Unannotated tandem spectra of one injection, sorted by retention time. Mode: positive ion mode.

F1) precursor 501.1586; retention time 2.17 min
strong (>30%): 501.1568
medium (5-30%): 89.0497 99.0444 102.0637 137.0604 162.0980 185.0839 186.0955 187.0896 209.1504 241.1401 251.1456 257.0971 270.1108 283.1543 317.0819 471.1068 499.1934

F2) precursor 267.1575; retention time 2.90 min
strong (>30%): 267.1563
medium (5-30%): 91.0533 128.0617 129.0683 131.0843 141.0697 142.0778 144.0558 156.0563 157.0677 159.0801 161.0587 170.0735 171.0776 203.0695 204.0778 249.1142 249.1448

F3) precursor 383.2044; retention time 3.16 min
strong (>30%): 156.1384 183.1495
medium (5-30%): 157.1418 184.1522 205.1310 381.2218 383.2018
weak (<5%): 95.0495 110.8478 119.0844 135.0818 167.1105 183.1911 194.1133 241.1104 250.1585 363.2115 377.0667

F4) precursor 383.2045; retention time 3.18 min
strong (>30%): 156.1377 183.1498
medium (5-30%): 95.0462 107.0522 157.1414 179.1074 181.0500 184.1510 205.1304 363.1918 381.1876 381.2259 383.2069
weak (<5%): 131.0872 140.0820 230.0678 233.0983 255.1056

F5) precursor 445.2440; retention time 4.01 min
strong (>30%): 81.0678 99.0344 99.0760 107.0849 123.0790 125.0577 125.0943 145.1024 153.0904 165.0937 167.1064 173.1326 189.1134 205.1200 227.1280 353.2143 375.2523 393.2627

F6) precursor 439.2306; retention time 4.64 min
strong (>30%): 439.2308
medium (5-30%): 125.1290 132.1026 137.0555 139.1125 145.1017 151.1118 184.0720 193.1255 196.1009 197.1005 209.0668 211.1654 235.1768 329.1829 436.2758 437.2177 437.2516

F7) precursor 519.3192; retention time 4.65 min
strong (>30%): 105.0671 111.0801 127.1127 141.0919 151.1107 167.0724 171.0997 173.0946 199.1299 213.1157 217.1453 245.1400 417.2654 467.2830 483.2856 501.3151 517.2773 517.3218

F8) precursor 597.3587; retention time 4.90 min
strong (>30%): 597.3582
medium (5-30%): 121.9922 181.0840 184.0716 209.1184 211.1044 249.1453 293.1669 325.2596 341.1623 364.2462 378.1999 398.2256 409.1870 409.2577 437.2578 595.2660 595.3461

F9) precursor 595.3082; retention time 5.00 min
strong (>30%): 595.3085
medium (5-30%): 97.1011 119.0845 125.0974 141.0895 149.0964 179.1091 183.0985 209.0809 211.1306 227.1319 230.2475 249.1136 349.1923 407.2084 409.2204 435.1972 593.3311

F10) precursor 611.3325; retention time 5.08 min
strong (>30%): 79.0596 97.1005 109.0996 176.1181 227.1250 415.2336 423.1994 437.2142 525.3532 608.3372 609.3224
medium (5-30%): 127.1104 151.1093 211.0919 213.1145 360.1877 425.2167 505.2804

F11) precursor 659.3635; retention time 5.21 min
strong (>30%): 189.1090 227.1283 228.1340 245.1394 471.2558
medium (5-30%): 97.1049 107.0879 135.1181 185.1180 191.1011 217.1192 361.2008 397.2250 415.2347 453.2461 461.2489 472.2573 623.3457

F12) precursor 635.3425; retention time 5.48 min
strong (>30%): 635.3395
medium (5-30%): 151.1117 163.1153 193.0874 227.1277 245.1364 249.1086 249.1598 357.2301 409.2207 410.2276 425.2530 429.2493 447.2335 448.2386 475.2311 476.2280 633.3591

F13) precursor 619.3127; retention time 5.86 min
strong (>30%): 619.3103
medium (5-30%): 95.0892 125.0927 133.0887 151.0770 164.1200 167.1079 189.1109 221.1404 227.1325 249.1048 415.2350 443.2509 475.9967 477.9850 540.0096 558.0170 617.3743

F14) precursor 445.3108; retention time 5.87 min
strong (>30%): 445.3131
medium (5-30%): 89.0609 91.0566 107.0843 157.1140 158.0995 163.1517 202.0857 203.1454 209.1098 253.2009 257.9924 267.1566 275.1974 289.2136 331.0641 333.2017 437.1817

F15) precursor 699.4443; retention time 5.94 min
strong (>30%): 699.4419
medium (5-30%): 93.0725 111.0807 143.1079 155.1111 184.0783 193.1218 207.0962 253.1605 605.4203 606.4276 697.3817 697.4321
weak (<5%): 127.1195 153.1234 239.1637 265.1642 487.3269

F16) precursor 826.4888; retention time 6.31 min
strong (>30%): 227.1284 245.1383 313.2728 483.3694
medium (5-30%): 109.1010 125.0934 171.1001 189.1133 228.1007 228.1315 246.1420 314.2760 484.3791 826.4911
weak (<5%): 125.1342 217.1631 238.9421 528.4097

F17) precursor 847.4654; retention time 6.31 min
strong (>30%): 847.4640
medium (5-30%): 227.1306 277.2167 591.2321 659.3665 660.3610
weak (<5%): 184.0597 189.1144 228.1074 228.1309 245.1375 313.2743 319.2248 391.2622 447.2861 483.3648 485.3739 592.2258

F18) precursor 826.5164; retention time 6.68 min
strong (>30%): 425.2139
medium (5-30%): 147.1163 157.0114 184.0742 229.1457 270.3187 365.1935 426.2191 427.2175 467.3745 495.3413 515.2672 765.5079 823.4554 824.4457 824.5034
weak (<5%): 366.2056 468.3759

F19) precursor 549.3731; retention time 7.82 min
strong (>30%): 549.3746
medium (5-30%): 96.0526 129.0688 129.0937 135.0807 145.1025 177.1234 177.1632 225.1553 227.1247 233.1710 249.0695 269.2761 278.1019 293.2062 339.2896 350.2848 547.3674

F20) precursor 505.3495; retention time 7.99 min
strong (>30%): 505.3475
medium (5-30%): 97.0645 174.1064 223.1284
weak (<5%): 105.0344 111.0828 125.0933 127.1062 155.1841 167.0694 187.1503 209.1137 235.1279 249.1078 287.1550 327.2850 352.1933 385.2759

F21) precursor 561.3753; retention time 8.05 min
strong (>30%): 561.3748
medium (5-30%): 97.0977 103.0740 109.0997 169.1270 184.0762 194.0840 195.1048 235.1301 246.2211 249.1089 263.1612 282.2797 299.3062 305.1421 310.3143 559.3499 559.4017

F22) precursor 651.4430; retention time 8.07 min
strong (>30%): 651.4424
medium (5-30%): 184.0717 197.0783 227.1281 395.2055 463.3363 477.3495 491.3341 649.4315
weak (<5%): 129.0904 133.0998 171.1118 175.0999 211.0903 269.2477 283.2652 396.2077 478.3502

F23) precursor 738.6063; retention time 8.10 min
strong (>30%): 145.1216
medium (5-30%): 146.1236 173.1125 187.1104 192.1493 195.1366 227.1343 289.1894 289.2405 311.1886 312.3348 343.3059 411.3543 415.2070 565.3071 701.4108 735.4689 736.4946

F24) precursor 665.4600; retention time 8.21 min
strong (>30%): 665.4596
medium (5-30%): 184.0733 211.0947 227.1284 409.2186 439.2040 455.3685 477.3552 495.2631 505.3475 551.3276 552.3294 663.4750
weak (<5%): 125.0939 189.1106 311.2926 387.2338 496.2682

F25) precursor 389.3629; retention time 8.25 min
strong (>30%): 149.0233
medium (5-30%): 85.0985 91.0585 92.0474 97.1019 101.0614 110.8645 125.1311 147.0656 149.0590 150.0273 167.0287 167.0951 177.0283 183.0214 227.1923 231.1021 296.3270

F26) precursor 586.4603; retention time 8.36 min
strong (>30%): 125.0971 137.0979 149.0956 155.1062 159.0784 167.1088 195.1007 207.1020 227.1716 233.1501 275.1646 277.1413 293.1741 295.1856 307.1856 331.1515 333.1653 377.3053

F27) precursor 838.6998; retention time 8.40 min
strong (>30%): 255.2314 283.2632 835.5873
medium (5-30%): 95.0834 97.1039 144.0770 193.1208 213.2205 227.1259 241.2158 256.2327 269.2471 284.2663 285.2722 327.2885 647.4852 836.5950 838.6927

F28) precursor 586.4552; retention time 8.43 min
strong (>30%): 107.0812 125.0622 139.1116 147.1190 149.0956 165.0953 167.1040 183.1039 195.0993 207.0933 209.1182 227.1299 235.1291 275.1603 293.1768 307.1879 331.1598 333.1676

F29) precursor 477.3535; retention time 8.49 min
strong (>30%): 477.3524
medium (5-30%): 81.0695 121.0985 122.0185 127.1102 129.0553 135.1166 137.0599 137.0972 141.0898 149.1400 193.0856 209.1557 240.1082 292.2625 298.3505 374.3295 403.2242

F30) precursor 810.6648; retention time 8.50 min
strong (>30%): 145.1222
medium (5-30%): 117.0921 127.1129 146.1260 153.0911 217.1791 227.1289 233.1753 277.2061 289.2385 291.2092 399.2329 485.3002 807.5415 807.5877 808.5881
weak (<5%): 125.0949 283.2705

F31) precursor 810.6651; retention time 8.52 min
strong (>30%): 145.1221
medium (5-30%): 115.0778 117.0915 127.1111 131.0835 146.1253 175.1331 176.1374 189.1076 221.1178 227.1249 233.1746 283.2590 289.2355 367.2557 807.5520 808.1984 808.5898

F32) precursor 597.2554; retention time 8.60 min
strong (>30%): 597.2533
medium (5-30%): 93.0685 107.0844 147.0776 147.1150 149.0987 153.0958 195.1030 197.0828 209.0809 218.1968 311.2566 317.1728 318.1786 345.2018 594.4482
weak (<5%): 167.1071 315.2737

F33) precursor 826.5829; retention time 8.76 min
strong (>30%): 105.0692 175.1337 223.1157 225.1848 227.1288 253.2133 281.2390 309.2141 309.2754 483.3596 505.3345 506.3451 563.3932 679.4699 737.4919 822.6052 823.5818 824.5778

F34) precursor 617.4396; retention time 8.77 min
strong (>30%): 333.1660 617.4400
medium (5-30%): 127.0730 269.2456 283.2661 309.2039 317.1703 331.1506 334.1759 335.1831 615.4266
weak (<5%): 133.0976 211.1002 255.2270 332.1483 345.2055 361.1953 411.3573

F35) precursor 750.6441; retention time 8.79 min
strong (>30%): 255.2322 283.2633
medium (5-30%): 256.2353 269.2471 284.2668 750.6423
weak (<5%): 133.0854 177.1114 199.1688 227.1997 241.2169 270.2506 285.2681 747.5024 748.5160

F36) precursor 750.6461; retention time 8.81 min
strong (>30%): 255.2324 283.2636
medium (5-30%): 256.2350 269.2484 284.2671 750.6418
weak (<5%): 89.0599 133.0861 177.1123 227.2016 270.2513 285.2711 747.5339 748.5168

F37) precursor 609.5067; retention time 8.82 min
strong (>30%): 609.5046
medium (5-30%): 163.1103 165.0943 183.1017 195.1051 211.0961 255.2313 275.1672 293.1736 606.4301 607.4586
weak (<5%): 93.0717 97.0685 150.1025 167.1092 233.1527 280.1989 295.1368

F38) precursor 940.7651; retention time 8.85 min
strong (>30%): 255.2321 269.2476 283.2633 940.7682
medium (5-30%): 177.1100 256.2370 284.2682
weak (<5%): 117.0887 227.2027 241.2101 270.2515 271.2633 282.2492 283.3275 297.2772 299.2578 313.2774 401.3321

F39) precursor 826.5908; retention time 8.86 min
strong (>30%): 99.0792 121.0983 125.0961 153.0906 175.1326 207.1341 227.1266 429.2628 463.2578 483.3595 506.3361 621.4278 679.4550 737.5009 793.5359 823.5544 824.6174 826.5940

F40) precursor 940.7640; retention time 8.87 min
strong (>30%): 255.2311 283.2627
medium (5-30%): 117.0895 256.2353 269.2463 270.2506 284.2661 297.2769 940.7615
weak (<5%): 89.0609 133.0857 177.1148 209.1207 227.2000 271.2646 285.2717 327.2864 938.6709

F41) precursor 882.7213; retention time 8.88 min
strong (>30%): 145.1219
medium (5-30%): 146.1268 217.1800 227.2043 289.2363 290.2433 361.2954
weak (<5%): 73.0652 159.1162 179.1224 225.1843 255.2272 313.1878 341.1551 343.1664 433.3516 519.4142 880.6174

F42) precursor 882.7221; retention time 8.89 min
strong (>30%): 145.1219
medium (5-30%): 146.1251 217.1787 289.2363
weak (<5%): 127.1115 139.0793 165.0904 197.1197 235.1293 280.1658 283.2683 290.2452 361.2962 505.4000 729.5212 879.6043

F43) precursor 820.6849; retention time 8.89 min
strong (>30%): 281.2463
medium (5-30%): 133.0868 219.2101 267.2315 282.2517 295.2621 309.2765 325.2720 562.4203 817.5849 818.5939 820.6825
weak (<5%): 95.0831 149.0597 177.1107 211.0984 237.2225 679.4496

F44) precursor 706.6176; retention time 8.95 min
strong (>30%): 255.2315 269.2473 283.2625
medium (5-30%): 256.2336 270.2504 284.2654 285.2668
weak (<5%): 177.1112 195.0981 241.2131 257.2361 281.2525 293.1416 333.1760 419.2393 703.5073 704.5132 706.6171

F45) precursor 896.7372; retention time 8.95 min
strong (>30%): 255.2323 269.2465 283.2630
medium (5-30%): 133.0835 256.2321 270.2502 284.2652 285.2668 297.2782 896.7346
weak (<5%): 89.0598 117.0906 177.1109 233.1731 283.3282 389.1926 406.1797 893.6167

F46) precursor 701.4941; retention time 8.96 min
strong (>30%): 417.2234 699.4897 701.4938
medium (5-30%): 149.0932 227.1309 261.1473 263.1193 283.2630 291.1572 319.1911 377.2288 415.2047 418.2291 419.2414 459.3409 546.4230 698.4894 699.0008

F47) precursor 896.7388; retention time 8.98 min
strong (>30%): 255.2329 283.2634
medium (5-30%): 256.2353 269.2471 284.2675 896.7399
weak (<5%): 89.0602 133.0852 175.1336 177.1122 183.2112 239.2357 257.2392 270.2508 271.2617 297.2793 299.2585 327.2899

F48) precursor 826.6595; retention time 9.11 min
strong (>30%): 227.1994 255.2326
medium (5-30%): 89.0589 109.0997 173.1364 199.1684 228.2030 256.2367 269.2477 283.2621 334.1618 389.2487 485.2872 517.2671 824.5859 824.6364 824.6920 826.6528

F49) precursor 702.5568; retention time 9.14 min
strong (>30%): 702.5570
weak (<5%): 417.2245 419.2430 699.5338

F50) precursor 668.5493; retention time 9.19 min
strong (>30%): 668.5501
medium (5-30%): 283.2643 385.1988
weak (<5%): 121.1008 133.0999 161.1298 205.1242 207.1439 233.0721 281.2422 284.2654 285.2680 311.2928 385.2236 387.2468 389.2266 665.4919 666.5465

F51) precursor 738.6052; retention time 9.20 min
strong (>30%): 227.2005 255.2326
medium (5-30%): 151.1095 199.1694 211.0923 213.1871 223.1313 228.2037 256.2345 269.2455 281.2461 282.2509 283.2621 308.1480 445.2946 735.4527 735.5344 736.5173

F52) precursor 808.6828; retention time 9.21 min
strong (>30%): 283.2635
medium (5-30%): 253.2177 255.2325 256.2345 269.2472 281.2489 284.2676 297.2760 808.6852
weak (<5%): 117.0900 133.0844 177.1100 225.1859 254.2221 270.2507 282.2493 285.2709 806.5612

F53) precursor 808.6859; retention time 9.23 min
strong (>30%): 255.2319 283.2630
medium (5-30%): 177.1118 253.2162 256.2357 269.2473 270.2500 284.2669 808.6827
weak (<5%): 89.0588 133.0865 281.2476 285.2693 297.2784

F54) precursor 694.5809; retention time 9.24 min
strong (>30%): 227.2006 255.2316
medium (5-30%): 133.0873 199.1688 228.2033 256.2367 269.2488 283.2610 311.2958 401.2319 661.5046 694.5706
weak (<5%): 109.0665 175.1109 213.1848 219.1511 377.2290 691.5131

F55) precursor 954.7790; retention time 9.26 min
strong (>30%): 145.1221
medium (5-30%): 127.1142 133.0857 146.1267 217.1787 253.2106 269.2458 281.2485 283.2645 289.2389 297.2769 309.2786 951.6531 952.6936
weak (<5%): 151.1124 197.2287 295.2669 310.2845

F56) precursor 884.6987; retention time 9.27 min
strong (>30%): 227.1983 283.2628 884.6894
medium (5-30%): 117.0902 133.0838 175.1123 221.1472 228.2031 241.2132 255.2318 256.2327 269.2482 283.3270 284.2650 317.1717 341.1620 881.6699 882.6680

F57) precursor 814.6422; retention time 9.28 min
strong (>30%): 814.6426
medium (5-30%): 157.1222 255.2312 256.2367 269.2440 283.2610 284.2663 285.2739 811.5903 812.5962
weak (<5%): 117.0911 149.0986 159.1196 233.1741 295.1542 506.3455 527.3171 529.3163

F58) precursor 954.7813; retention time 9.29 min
strong (>30%): 145.1223
medium (5-30%): 127.1139 133.0893 146.1228 217.1782 253.2177 267.2309 268.2319 269.2464 281.2476 283.2625 284.2671 289.2342 295.2672 297.2794 433.3518
weak (<5%): 282.2518 309.2752

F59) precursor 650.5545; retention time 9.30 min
strong (>30%): 199.1687 227.2002 255.2316 283.2646 647.4572 648.4481
medium (5-30%): 213.1828 228.2059 256.2358 264.1209 269.2485 270.2455 281.2479 284.2618 391.2127 647.3608 648.1040 648.7820

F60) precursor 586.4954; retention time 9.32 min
strong (>30%): 137.0577 137.1277 149.0996 167.1057 191.1049 199.1438 209.1181 281.2487 282.2468 303.1928 315.1936 329.2089 549.4522 550.4612 583.4764
medium (5-30%): 177.1608 179.1053 333.2065

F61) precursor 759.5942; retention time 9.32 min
strong (>30%): 759.5942
weak (<5%): 117.0915 175.1351 233.1749 255.2324 256.2727 269.2454 283.2596 307.2646 313.3091 315.3192 447.2729 621.4374 756.5313 757.5729

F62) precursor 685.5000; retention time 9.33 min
strong (>30%): 281.2484 401.2285 685.4992
medium (5-30%): 249.1096 255.2286 269.2485 282.2515 283.2639 295.2651 309.2784 310.2830 311.2893 318.1748 399.2144 402.2310 403.2419 682.5335 683.4836

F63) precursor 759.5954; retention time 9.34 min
strong (>30%): 759.5959
weak (<5%): 157.1216 177.1134 209.1189 227.1989 233.1730 255.2307 255.2651 256.2344 283.2628 307.2643 411.3637 503.3009 756.5338 757.0212 757.5737

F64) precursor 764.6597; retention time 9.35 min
strong (>30%): 255.2320 283.2633
medium (5-30%): 269.2479 270.2503 284.2669 760.5992 761.6000 762.6053 764.6605
weak (<5%): 87.0429 133.0847 177.1107 227.2011 256.2364 281.2491 297.2804 298.2815 485.2865

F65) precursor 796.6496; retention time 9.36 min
strong (>30%): 227.2015 255.2316 283.2634
medium (5-30%): 117.0928 133.0848 213.1894 227.1582 228.2023 241.2165 256.2341 269.2513 284.2661 485.2873 487.3010 559.4348 793.5687 794.6132 796.6517

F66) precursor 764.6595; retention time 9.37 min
strong (>30%): 255.2318 283.2630
medium (5-30%): 256.2355 269.2476 270.2498 284.2665 297.2779 761.5953 764.6588
weak (<5%): 133.0855 177.1113 285.2688 760.5976 762.5957

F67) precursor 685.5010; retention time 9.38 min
strong (>30%): 401.2299 685.4979
medium (5-30%): 281.2474 402.2322 682.5302 683.5339
weak (<5%): 121.1031 135.1162 137.1277 219.2090 267.2312 282.2529 295.2618 309.2767 361.2367 399.2137 403.2384 683.4858

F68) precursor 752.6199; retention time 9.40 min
strong (>30%): 227.1996 255.2310 283.2613
medium (5-30%): 228.2022 241.2157 242.2195 256.2313 269.2456 270.2487 284.2665 749.5470 750.5569 752.6188
weak (<5%): 111.1181 124.0853 133.0828 177.1106 313.3128

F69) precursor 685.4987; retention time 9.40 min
strong (>30%): 401.2287 685.4985
medium (5-30%): 281.2471 309.2823 399.2158 402.2331 403.2342 682.5386 683.4832 683.5317
weak (<5%): 135.1165 139.1126 267.2323 325.1619 400.2168 403.1889 559.4319 682.6349

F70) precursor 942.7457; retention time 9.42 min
strong (>30%): 255.2318 283.2628 942.7427
medium (5-30%): 141.1640 227.2007 256.2350 269.2481 284.2667
weak (<5%): 89.0598 117.0920 133.0865 213.2190 228.2045 241.2194 257.2456 285.2722 299.2583 387.2121

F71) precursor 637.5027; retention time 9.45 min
strong (>30%): 637.5034
medium (5-30%): 209.0878 241.2159 309.2796 311.2989 635.5096
weak (<5%): 131.0855 143.1082 153.0621 155.1023 253.2188 283.2631 291.1595 312.3117 315.1606 329.1330 385.2401 634.4996

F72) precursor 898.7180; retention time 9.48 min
strong (>30%): 255.2316 283.2628 898.7122
medium (5-30%): 133.0859 177.1098 227.1985 228.2037 256.2360 269.2477 284.2640 615.4074 895.6447 896.6401
weak (<5%): 241.2160 281.2462 351.2183 417.2373 895.7201

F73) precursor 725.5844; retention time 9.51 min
strong (>30%): 725.5865
medium (5-30%): 283.2620 284.2646
weak (<5%): 149.1325 223.1323 255.2315 256.2335 265.1434 269.2474 270.2459 271.2495 285.2670 371.2349 377.2265 417.2220 469.2884 723.4958 723.5683

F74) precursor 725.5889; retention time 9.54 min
strong (>30%): 725.5877
medium (5-30%): 283.2625 284.2670
weak (<5%): 139.0747 193.1225 241.2153 255.2311 256.2344 257.2380 269.2472 270.2498 285.2666 295.1552 377.2293 415.2114 417.2237 469.2986 723.5734

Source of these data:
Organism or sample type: Homo sapiens
Mass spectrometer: maXis
Preparation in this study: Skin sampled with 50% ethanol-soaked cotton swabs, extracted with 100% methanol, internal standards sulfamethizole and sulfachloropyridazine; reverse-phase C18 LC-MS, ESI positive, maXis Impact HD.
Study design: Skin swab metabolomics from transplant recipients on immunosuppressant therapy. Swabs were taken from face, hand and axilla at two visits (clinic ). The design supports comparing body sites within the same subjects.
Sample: material: face skin swab; treatment: immunosuppressant therapy after organ transplant; extract: methanol 100%; time: lab visit; method: reverse phase C18, ESI positive, maXis Impact HD; side: Right; clinical group: transplant recipients, chronic illness
Project: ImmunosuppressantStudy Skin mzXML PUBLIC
